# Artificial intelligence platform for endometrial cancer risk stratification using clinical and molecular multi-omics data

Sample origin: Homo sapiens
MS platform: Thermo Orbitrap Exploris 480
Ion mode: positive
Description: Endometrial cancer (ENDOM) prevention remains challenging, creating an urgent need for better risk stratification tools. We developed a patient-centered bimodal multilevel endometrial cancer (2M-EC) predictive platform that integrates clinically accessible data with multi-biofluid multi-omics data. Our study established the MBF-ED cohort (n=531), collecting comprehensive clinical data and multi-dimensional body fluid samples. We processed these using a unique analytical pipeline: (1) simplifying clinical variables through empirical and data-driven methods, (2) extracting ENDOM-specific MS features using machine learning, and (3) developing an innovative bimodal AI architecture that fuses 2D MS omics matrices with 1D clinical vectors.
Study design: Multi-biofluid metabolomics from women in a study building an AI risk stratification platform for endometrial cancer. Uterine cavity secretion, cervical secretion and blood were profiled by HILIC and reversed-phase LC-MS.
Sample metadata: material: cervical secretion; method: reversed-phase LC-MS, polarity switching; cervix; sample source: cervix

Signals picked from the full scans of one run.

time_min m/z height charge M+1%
4.63 345.152 3.6e5 - -
4.64 124.112 4.4e6 1 8
4.64 153.091 4.2e6 1 11
4.64 254.136 3.7e6 1 11
4.64 214.144 2.9e6 - -
4.64 79.054 1.2e6 - -
4.64 304.212 1.1e6 - -
4.64 97.101 9.7e5 - -
4.64 260.058 7.9e5 - -
4.64 91.054 5.9e5 - -
4.64 226.075 5.7e5 - -
4.64 171.102 5.5e5 - -
4.64 93.070 4.6e5 - -
4.64 100.076 3.3e5 - -
4.65 555.354 2.6e6 2 55
4.65 716.435 1.1e6 2 58
4.65 280.152 9.0e5 - -
4.65 342.248 8.4e5 - -
4.65 258.170 4.7e5 - -
4.65 347.204 4.4e5 - -
4.66 293.184 3.3e5 - -
4.67 577.367 2.8e6 2 50
4.67 738.448 6.0e5 2 76
4.67 568.854 4.3e5 2 38
4.67 579.845 4.0e5 - -
4.67 760.461 3.5e5 2 76
4.68 361.139 1.2e6 - -
4.68 527.661 3.9e5 3 80
4.69 266.137 3.9e6 - -
4.69 599.380 2.7e6 2 57
4.69 226.144 1.5e6 - -
4.69 191.107 1.3e6 - -
4.69 208.133 5.8e5 - -
4.69 227.128 5.8e5 - -
4.69 271.115 5.6e5 - -
4.69 173.096 4.4e5 - -
4.69 107.049 4.2e5 - -
4.69 288.118 4.1e5 - -
4.69 212.164 3.7e5 - -
4.70 273.167 3.2e6 1 12
